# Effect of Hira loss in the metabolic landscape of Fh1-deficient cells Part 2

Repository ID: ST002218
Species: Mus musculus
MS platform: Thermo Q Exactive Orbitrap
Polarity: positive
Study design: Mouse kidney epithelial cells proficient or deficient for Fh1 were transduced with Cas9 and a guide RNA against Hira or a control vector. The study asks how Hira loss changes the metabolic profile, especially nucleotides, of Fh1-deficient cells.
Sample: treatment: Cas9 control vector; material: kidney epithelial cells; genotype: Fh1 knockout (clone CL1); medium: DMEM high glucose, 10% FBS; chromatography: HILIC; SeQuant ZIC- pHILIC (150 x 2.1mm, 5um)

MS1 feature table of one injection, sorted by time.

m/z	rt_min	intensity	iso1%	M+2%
284.080	9.92	3.5e5	-	-
270.148	9.92	2.8e5	-	-
149.117	9.92	2.3e5	-	-
208.162	9.92	2.1e5	-	-
702.266	9.92	2.0e5	-	-
290.134	9.95	3.9e5	-	-
212.081	9.95	3.4e5	-	-
74.060	9.95	3.0e5	-	-
344.228	9.95	2.8e5	-	-
404.236	9.95	2.6e5	-	-
186.124	9.95	2.1e5	-	-
279.159	9.97	3.3e5	-	-
492.183	9.97	2.7e5	-	-
123.055	9.97	2.4e5	-	-
130.086	9.97	2.3e5	-	-
288.253	9.97	2.2e5	-	-
106.086	9.97	2.0e5	-	-
147.168	9.97	1.6e5	-	-
212.084	9.99	7.5e5	-	-
141.113	9.99	5.6e5	-	-
156.083	9.99	4.5e5	-	-
383.217	9.99	4.1e5	-	-
375.198	9.99	3.1e5	-	-
135.101	9.99	2.9e5	-	-
105.074	9.99	2.8e5	-	-
148.004	9.99	2.5e5	-	-
166.086	9.99	1.8e5	-	-
253.180	9.99	1.6e5	-	-
92.016	10.01	5.5e5	-	-
136.062	10.01	3.7e5	-	-
196.080	10.01	2.6e5	-	-
82.053	10.01	2.3e5	-	-
191.111	10.01	1.6e5	-	-
202.180	10.01	1.6e5	-	-
117.066	10.01	1.5e5	-	-
183.078	10.01	1.4e5	-	-
570.179	10.01	1.2e5	-	-
157.074	10.03	6.9e5	-	-
212.104	10.03	6.8e5	-	-
241.154	10.03	6.1e5	-	-
276.195	10.03	4.3e5	25	-
217.107	10.03	3.4e5	-	-
153.991	10.03	2.3e5	-	-
139.015	10.03	2.2e5	-	-
347.170	10.03	2.1e5	-	-
116.071	10.03	2.0e5	-	-
146.081	10.03	1.8e5	-	-
128.071	10.03	1.8e5	-	-
536.165	10.03	1.8e5	-	-
343.097	10.03	1.6e5	-	-
380.112	10.03	1.6e5	-	-
212.013	10.03	1.5e5	-	-
212.071	10.03	1.4e5	-	-
233.113	10.03	1.4e5	-	-
231.097	10.03	1.3e5	-	-
257.023	10.03	1.2e5	-	-
235.042	10.03	1.1e5	-	-
258.147	10.03	1.1e5	-	-
350.121	10.05	1.1e6	-	-
214.099	10.05	1.0e6	-	-
212.085	10.05	9.7e5	-	-
321.115	10.05	9.4e5	-	-
217.129	10.05	8.3e5	8	-
86.060	10.05	5.7e5	-	-
212.125	10.05	2.9e5	-	-
212.066	10.05	2.5e5	-	-
344.034	10.05	2.5e5	-	-
391.284	10.05	2.5e5	-	-
349.153	10.05	2.0e5	-	-
131.107	10.05	1.7e5	-	-
311.146	10.05	1.6e5	-	-
125.107	10.05	1.5e5	-	-
168.069	10.05	1.3e5	-	-
300.201	10.05	1.3e5	-	-
193.095	10.05	1.2e5	-	-
150.058	10.05	1.1e5	-	-
178.059	10.07	1.1e6	9	-
98.984	10.07	6.7e5	-	-
144.982	10.07	6.1e5	-	-
335.095	10.07	4.5e5	-	-
212.063	10.07	3.1e5	-	-
382.200	10.07	3.1e5	-	-
313.175	10.07	2.7e5	-	-
546.182	10.07	2.6e5	-	-
112.087	10.07	2.3e5	-	-
365.078	10.07	1.9e5	-	-
212.075	10.07	1.6e5	-	-
156.096	10.07	1.6e5	-	-
389.146	10.07	1.6e5	-	-
213.122	10.07	1.6e5	-	-
203.223	10.07	1.4e5	-	-
305.159	10.07	1.1e5	-	-
212.106	10.09	8.3e5	-	-
400.244	10.09	5.8e5	19	-
235.080	10.09	4.2e5	-	-
351.113	10.09	3.5e5	-	-
149.023	10.09	3.4e5	-	-
309.129	10.09	3.3e5	-	-
330.139	10.09	2.8e5	-	-
257.149	10.09	2.8e5	-	-
